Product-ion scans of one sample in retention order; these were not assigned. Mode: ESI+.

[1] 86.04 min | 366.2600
349.3884 100
306.2890 55
154.1590 50
308.3511 33
309.2755 30
281.2962 19
294.3315 14
279.0837 14
324.2183 13
307.2607 11
269.2266 11
240.2928 10
322.3345 9
276.2283 9

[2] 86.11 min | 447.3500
149.0233 100
361.0286 20
235.1425 17
109.1011 9
343.0158 7
240.1758 6
208.7700 5
179.1514 5

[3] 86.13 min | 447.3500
289.1903 100
141.1461 55
431.3412 44
307.3807 30
429.5221 25
430.4262 9
389.4310 9
99.0785 9
362.0334 5
405.3160 5
363.0815 4
359.3713 3
438.7251 3
149.1139 3

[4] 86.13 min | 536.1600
299.0620 100
476.8703 60
281.0513 54
415.0366 54
149.0450 38
417.8574 21
359.0290 16
167.0555 15
344.9765 12
503.1077 12
223.0636 9
221.0844 9
320.9196 8
451.8620 7

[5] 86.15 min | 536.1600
519.2840 100
503.2444 37
281.1636 18
517.7589 6
477.0634 4
476.1444 3

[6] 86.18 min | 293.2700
236.2125 100
138.1276 98
164.1433 97
124.1121 67
153.1385 65
221.2011 58
178.1590 54
250.2275 47
276.2443 25
98.0965 25
140.1433 19
179.1541 18
139.1229 16
181.1693 15

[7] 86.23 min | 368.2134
351.4359 100
310.3790 82
326.4008 37
324.3785 23
179.0589 22
283.3020 17
227.2414 16
340.6568 13
170.1475 13
253.8174 13
311.3622 11
290.6868 10
241.9852 10
305.3565 9

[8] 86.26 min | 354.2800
103.1185 100
175.1128 63
337.3756 41
118.1366 32
175.8187 5

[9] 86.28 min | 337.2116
277.3058 100
279.2399 32
265.2156 26
293.7213 25
294.8630 21
309.2720 20
179.1973 17
151.0359 17
139.1064 17
302.2570 14
137.1081 14
169.1275 12
206.2265 10
253.7914 10

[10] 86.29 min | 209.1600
149.0815 100
167.2053 80
192.1253 18
113.0509 6
181.1089 6
168.2175 5
165.1575 5
109.0185 4
110.1416 3

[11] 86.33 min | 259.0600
162.1929 100
185.1362 98
241.2440 77
242.2780 37
203.2181 35
217.2227 32
202.2454 30
156.0799 15
201.1029 12
218.1060 11
104.0763 10
215.2361 9
161.1712 8
158.2003 7

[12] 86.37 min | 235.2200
138.1834 100
193.0757 98
218.0784 22
179.0843 9
176.2036 6
193.9598 5
165.9222 5
110.0449 4
113.8515 3
219.1274 3
188.2271 3

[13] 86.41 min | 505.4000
487.5336 100
447.5129 22
445.4912 21
488.4956 15
420.3077 15
463.4442 13
421.2934 12
393.0334 10
497.6998 9
281.2830 9
477.5123 8
448.4840 8
343.3401 7
416.6515 7

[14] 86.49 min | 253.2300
138.1808 100
211.2211 23
182.0736 14
196.9904 10
167.1609 6
170.1647 4
113.0975 3

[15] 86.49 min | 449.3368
123.1170 100
179.0281 75
95.0849 53
109.1006 50
138.0013 49
149.1342 48
97.1018 46
137.8854 45
188.8811 39
119.0875 39

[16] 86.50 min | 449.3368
431.6548 100
389.4483 48
432.5213 42
391.4564 35
364.7455 28
433.3904 19
430.8749 18
440.3914 14
347.2670 14
403.4610 12
367.4508 12
390.2643 12
336.9545 11
303.3331 11

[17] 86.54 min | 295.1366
235.1877 100
253.1310 67
182.2035 43
239.1086 36
236.2153 34
254.0512 23
276.0557 21
249.9738 14
280.3318 13
148.8350 11
217.1862 11
210.0290 9

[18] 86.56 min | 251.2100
233.2727 100
194.2171 85
234.2671 84
124.1197 52
191.2014 46
179.2084 45
180.1611 37
193.2225 34
139.1458 32
195.2374 19
192.1999 13
152.1945 12
132.1384 12
138.1591 11

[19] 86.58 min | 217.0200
157.0602 100
199.1774 52
158.0374 37
176.1318 28
158.8042 9
169.1844 8
175.1987 6
201.1125 6
173.9406 3
184.8477 3

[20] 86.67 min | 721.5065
703.9884 100
661.3347 84
595.6115 65
702.9941 57
597.8043 39
685.9553 35
704.9376 32
580.8218 25
636.7518 24
678.5090 24
606.8104 22
677.2001 22
636.0057 22
633.7623 21

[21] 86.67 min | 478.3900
419.8524 100
322.9144 33
360.8386 31
304.9041 16
102.1277 7
263.9005 5
418.8564 5
107.9666 5
437.8603 3

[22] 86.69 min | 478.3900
461.5429 100
418.7805 90
393.1040 61
459.7875 60
419.8581 47
393.9919 42
443.4384 35
469.5634 30
462.2623 29
389.3765 24
415.3874 23
349.2417 21
417.6710 20
334.8022 19

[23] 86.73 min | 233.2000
173.0865 100
215.2129 51
174.0312 43
218.0611 39
175.2204 23
136.0858 13
192.0334 13
191.2126 12
205.2201 11
206.0622 7
189.2046 5
151.1661 5
98.0413 5
160.2068 4

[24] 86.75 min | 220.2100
116.9921 100
122.1148 94
204.0435 71
158.1108 70
174.2042 68
161.1264 56
109.1507 35
128.1050 33
179.1131 32
86.9639 24
151.0815 22

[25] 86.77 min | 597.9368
579.6926 100
581.6589 98
513.0665 84
580.5963 64
537.9131 43
481.4890 19
397.4013 19
540.3521 19
539.5529 15
523.4768 14
561.6885 12
562.6800 11
371.4278 11
404.0877 11

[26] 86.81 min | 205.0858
149.1565 100
163.0968 59
188.2176 25
187.1930 23
164.1181 19
135.0520 18
161.8684 8
133.0912 5
149.8955 4
110.9526 3

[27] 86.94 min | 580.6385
562.8346 100
563.8316 63
520.6460 8
352.7106 8
521.6960 5

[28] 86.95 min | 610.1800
355.0700 100
221.0842 19
299.0619 17
285.0096 14
239.0947 12
591.6631 10
149.0449 10
415.0369 10
281.0510 9
400.9851 6
353.3972 6
418.9951 5
297.3347 5
296.3311 5

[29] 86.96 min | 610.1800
355.1884 100
591.8715 21
592.8564 9
371.2296 6
577.2927 5
281.1606 4
356.0402 3
593.5773 3

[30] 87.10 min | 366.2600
306.3213 100
322.8021 61
326.3220 37
338.1958 35
332.0160 30
324.3736 27
221.2320 23
291.1701 20
295.7668 20
312.3353 18
249.7766 17
235.0587 13
293.3613 13
217.1921 13

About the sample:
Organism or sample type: Homo sapiens
MS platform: LTQ Orbitrap Velos
Time: 36 h
Treatment: icMERS-CoV infection
Material: primary human airway epithelial cells
Method: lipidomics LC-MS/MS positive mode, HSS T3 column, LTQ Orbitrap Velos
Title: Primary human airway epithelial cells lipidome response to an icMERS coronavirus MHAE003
